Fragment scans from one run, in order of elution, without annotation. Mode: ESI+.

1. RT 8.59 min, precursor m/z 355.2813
strong (>30%): 353.3513 355.2805
medium (5-30%): 353.2640
weak (<5%): 309.3237 310.3054 311.3147

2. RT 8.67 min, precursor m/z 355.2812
strong (>30%): 355.2814
medium (5-30%): 353.3499
weak (<5%): 353.2756

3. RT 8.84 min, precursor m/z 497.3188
strong (>30%): 497.3167
medium (5-30%): 133.0865 144.0745 494.3088
weak (<5%): 289.1622 334.1923

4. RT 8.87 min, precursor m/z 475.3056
strong (>30%): 473.3452 475.3048
medium (5-30%): 133.0857 144.0749 177.1153 289.1620 333.1841 375.2142 472.2969

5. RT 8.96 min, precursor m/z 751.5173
strong (>30%): 751.5164

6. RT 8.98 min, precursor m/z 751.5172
strong (>30%): 751.5178
weak (<5%): 751.3729

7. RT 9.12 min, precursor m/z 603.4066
strong (>30%): 603.4066
weak (<5%): 133.0864 244.1687 256.2343 283.2595 483.3587

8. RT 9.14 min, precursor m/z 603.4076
strong (>30%): 603.4053
weak (<5%): 243.1564 483.3654

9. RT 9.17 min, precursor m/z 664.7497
strong (>30%): 283.2621
medium (5-30%): 133.0858 144.0747 166.0879 177.1102 188.1025 221.1395 284.2666 377.2133 589.4280
weak (<5%): 210.1182 441.2750

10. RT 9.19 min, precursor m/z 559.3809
strong (>30%): 559.3806
medium (5-30%): 283.2599

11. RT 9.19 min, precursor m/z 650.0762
strong (>30%): 283.2631 647.3419
medium (5-30%): 133.0873 144.0791 166.0909 177.1110 284.2653 377.2156 647.4388 648.3378 648.4431
weak (<5%): 210.1149 221.1378 421.2365

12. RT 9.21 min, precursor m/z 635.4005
strong (>30%): 283.2626
medium (5-30%): 133.0846 177.1113 188.1038 221.1363 232.1277 284.2668 377.2148 633.4526
weak (<5%): 333.1874 421.2440

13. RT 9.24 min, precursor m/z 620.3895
strong (>30%): 283.2623
medium (5-30%): 133.0843 144.0760 166.0927 177.1152 188.1040 210.1142 284.2684 285.2668 377.2122 421.2423

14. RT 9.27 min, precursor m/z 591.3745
strong (>30%): 283.2615
medium (5-30%): 133.0870 144.0751 166.0877 177.1117 188.1038 199.1006 284.2657 333.1936 377.2112 378.2196 485.3049 589.4271

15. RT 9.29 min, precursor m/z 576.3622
strong (>30%): 283.2616
medium (5-30%): 133.0839 177.1134 284.2655 333.1943 377.2119 421.2368

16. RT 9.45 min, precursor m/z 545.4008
strong (>30%): 545.4005
medium (5-30%): 545.3378

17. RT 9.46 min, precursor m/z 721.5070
strong (>30%): 721.5052
medium (5-30%): 283.2626

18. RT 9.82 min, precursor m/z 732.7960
strong (>30%): 311.2940
medium (5-30%): 131.0707 133.0844 144.0760 166.0901 177.1104 178.1110 188.0998 210.1140 221.1427 232.1287 312.2984 377.2200
weak (<5%): 254.1432

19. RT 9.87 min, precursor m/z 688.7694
strong (>30%): 311.2938
medium (5-30%): 133.0863 144.0768 166.0882 177.1106 188.1021 221.1344 232.1248 312.2968 377.2125
weak (<5%): 265.1636 657.3722

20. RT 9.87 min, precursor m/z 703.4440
strong (>30%): 311.2943
medium (5-30%): 124.0791 133.0876 144.0757 166.0907 177.1096 188.1022 210.1151 254.1379 312.2964 333.1837 377.2154 527.3591
weak (<5%): 421.2385

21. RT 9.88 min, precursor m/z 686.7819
strong (>30%): 311.2932
medium (5-30%): 133.0855 144.0768 166.0882 177.1107 188.1035 221.1402 312.2982 333.1833 377.2129
weak (<5%): 210.1180

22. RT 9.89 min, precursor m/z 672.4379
strong (>30%): 311.2939 312.2979 672.4341
medium (5-30%): 133.0860 144.0769 166.0880 177.1121 178.1111 188.1030 232.1263 313.3016 333.1867 377.2156 421.2397

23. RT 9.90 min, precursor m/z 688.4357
strong (>30%): 311.2930
medium (5-30%): 133.0864 134.0893 144.0749 166.0892 177.1120 188.1018 210.1123 312.2981 375.1945 377.2237 421.2386 661.4072

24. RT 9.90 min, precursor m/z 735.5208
strong (>30%): 735.5209

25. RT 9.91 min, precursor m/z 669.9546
strong (>30%): 311.2935
medium (5-30%): 122.0606 133.0865 144.0760 166.0896 177.1123 188.1018 199.0956 221.1359 312.2964 421.2340
weak (<5%): 146.0927 210.1139 657.3631

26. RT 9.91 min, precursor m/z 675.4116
strong (>30%): 311.2930 672.4329 675.4122
medium (5-30%): 133.0860 166.0894 177.1130 188.1029 210.1138 312.2978 377.2105 421.2332 569.3124 672.9321 673.4368

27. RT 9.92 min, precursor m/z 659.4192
strong (>30%): 311.2950 312.2975
medium (5-30%): 133.0865 144.0746 166.0886 177.1130 210.1149 377.2146

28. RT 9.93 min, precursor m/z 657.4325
strong (>30%): 311.2939
medium (5-30%): 133.0847 144.0754 166.0898 177.1126 188.1037 221.1359 312.2981 377.2138
weak (<5%): 421.2349

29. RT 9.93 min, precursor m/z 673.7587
strong (>30%): 283.2605 284.2661 311.2941
medium (5-30%): 133.0869 144.0773 166.0918 177.1127 312.2955 646.0576

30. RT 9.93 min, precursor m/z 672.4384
strong (>30%): 283.2623 311.2936
medium (5-30%): 133.0865 144.0754 177.1118 188.1071 284.2655 312.2976 672.4367
weak (<5%): 210.1146 377.2094 628.8958

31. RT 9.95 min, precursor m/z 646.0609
strong (>30%): 311.2942 646.0607
medium (5-30%): 133.0864 144.0764 166.0909 177.1109 188.1016 221.1383 312.2970 313.2991 377.2154 378.2213 419.2208 421.2310

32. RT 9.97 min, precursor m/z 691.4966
strong (>30%): 691.4944
weak (<5%): 311.2921

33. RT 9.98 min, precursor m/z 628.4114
strong (>30%): 283.2628 311.2941
medium (5-30%): 133.0857 166.0902 177.1113 284.2637 312.2965 377.2127 628.4070
weak (<5%): 313.2965

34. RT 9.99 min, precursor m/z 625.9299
strong (>30%): 283.2627 311.2931
medium (5-30%): 133.0855 144.0767 177.1111 284.2658
weak (<5%): 312.2995

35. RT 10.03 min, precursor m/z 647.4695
strong (>30%): 647.4702
weak (<5%): 311.2899

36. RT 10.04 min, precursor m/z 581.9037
strong (>30%): 283.2624
medium (5-30%): 133.0859 144.0765 177.1096 284.2661 311.2939
weak (<5%): 166.0902

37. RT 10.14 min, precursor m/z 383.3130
strong (>30%): 383.3137
medium (5-30%): 338.3763 368.3901
weak (<5%): 350.3723

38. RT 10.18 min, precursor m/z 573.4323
strong (>30%): 573.4323

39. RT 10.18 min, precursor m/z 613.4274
strong (>30%): 613.4283
weak (<5%): 310.2805 311.2886

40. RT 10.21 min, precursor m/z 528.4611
strong (>30%): 227.1998
medium (5-30%): 199.1654 228.2017 528.4616
weak (<5%): 525.3751

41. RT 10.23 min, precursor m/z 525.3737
strong (>30%): 525.3737
medium (5-30%): 227.2002
weak (<5%): 442.3600

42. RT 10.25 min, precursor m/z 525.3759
strong (>30%): 525.3756
medium (5-30%): 227.2001
weak (<5%): 133.0846 171.1375 177.1097 199.1695

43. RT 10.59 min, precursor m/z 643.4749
strong (>30%): 643.4748

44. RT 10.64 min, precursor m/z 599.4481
strong (>30%): 599.4488
weak (<5%): 135.0463

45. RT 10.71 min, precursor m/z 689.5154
strong (>30%): 689.5170
medium (5-30%): 686.4466 686.9523 687.4500 687.9614
weak (<5%): 687.4961

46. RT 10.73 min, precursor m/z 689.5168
strong (>30%): 686.4499 686.9492 689.5154
medium (5-30%): 687.4509 687.9545

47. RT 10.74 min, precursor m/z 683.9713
strong (>30%): 133.0862 144.0771 166.0903 177.1130 185.1880 188.1035 243.2297 333.1872 419.2203
medium (5-30%): 221.1372 232.1267 331.1786 377.2139 421.2357

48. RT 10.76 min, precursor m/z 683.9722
strong (>30%): 133.0862 144.0768 166.0916 177.1140 185.1890 188.1049 221.1355 243.2333 377.2151 421.2419
medium (5-30%): 117.0917

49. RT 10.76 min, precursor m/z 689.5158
strong (>30%): 686.4514 689.5145
medium (5-30%): 165.0538 686.9478 687.4472
weak (<5%): 687.9434

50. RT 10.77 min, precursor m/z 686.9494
strong (>30%): 686.9500
medium (5-30%): 133.0872 144.0742 177.1151 243.2333

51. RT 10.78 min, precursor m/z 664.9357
strong (>30%): 664.9364
medium (5-30%): 133.0867 166.0858 177.1110 221.1344 377.2196 421.2362 445.3176 661.4791
weak (<5%): 144.0765 507.2674

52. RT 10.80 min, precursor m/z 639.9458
strong (>30%): 133.0851 144.0778 166.0889 177.1110 188.1005 377.2054 421.2411
medium (5-30%): 210.1149 287.1476

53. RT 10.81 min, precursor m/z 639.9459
strong (>30%): 124.0825 133.0855 144.0765 166.0867 177.1121 221.1371 232.1318 289.1556 375.1942 377.2153 421.2378 455.3296 465.2723 613.3516

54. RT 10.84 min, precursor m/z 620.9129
strong (>30%): 620.9130
medium (5-30%): 133.0880 177.1115 188.1002
weak (<5%): 144.0768 333.1902 421.2423 463.2552 613.3338 619.3739

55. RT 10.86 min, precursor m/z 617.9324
strong (>30%): 133.0852 166.0885 177.1130 615.4425
medium (5-30%): 111.0707 144.0761 199.0959 221.1368 341.3486 377.2157 463.2487

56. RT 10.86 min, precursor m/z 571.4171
strong (>30%): 571.4169
weak (<5%): 287.1454

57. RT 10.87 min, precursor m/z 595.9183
strong (>30%): 133.0854 144.0771 166.0894 177.1121 188.1009 210.1132 221.1378 377.2132 569.3123
medium (5-30%): 175.0979 333.1935

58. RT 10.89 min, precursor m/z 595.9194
strong (>30%): 133.0862 144.0764 166.0892 177.1121 188.1010 333.1832 377.2159 421.2455 441.3202 471.3341
medium (5-30%): 122.0652 134.0913 221.1329 569.3068

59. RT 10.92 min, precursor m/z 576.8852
strong (>30%): 576.8822
medium (5-30%): 133.0853 134.0898 166.0886 333.1943 421.2365

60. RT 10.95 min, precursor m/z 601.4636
strong (>30%): 601.4639
medium (5-30%): 598.9012
weak (<5%): 599.4090 599.4484

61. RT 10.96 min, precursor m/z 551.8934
strong (>30%): 144.0755 166.0899 177.1105 221.1391 333.1827 525.2890
medium (5-30%): 377.2161

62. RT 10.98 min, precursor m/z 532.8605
strong (>30%): 532.8593
medium (5-30%): 133.0886 144.0744 166.0903 177.1070 333.1873 378.2240 421.2392

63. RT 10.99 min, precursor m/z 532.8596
strong (>30%): 532.8568
medium (5-30%): 144.0710 421.2471 526.2877

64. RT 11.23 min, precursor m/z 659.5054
strong (>30%): 659.5053

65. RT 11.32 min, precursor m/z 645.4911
strong (>30%): 645.4918
medium (5-30%): 643.4750

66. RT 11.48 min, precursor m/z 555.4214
strong (>30%): 555.4225

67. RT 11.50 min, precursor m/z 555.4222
strong (>30%): 555.4215
weak (<5%): 229.2064 553.4045

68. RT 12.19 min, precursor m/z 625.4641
strong (>30%): 625.4636

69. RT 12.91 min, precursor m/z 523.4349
strong (>30%): 523.4362
medium (5-30%): 522.5961 523.6096

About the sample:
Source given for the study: Homo sapiens
Mass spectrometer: maXis
Sample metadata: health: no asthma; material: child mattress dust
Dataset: Mattress Dust
Tags: asthma
MassIVE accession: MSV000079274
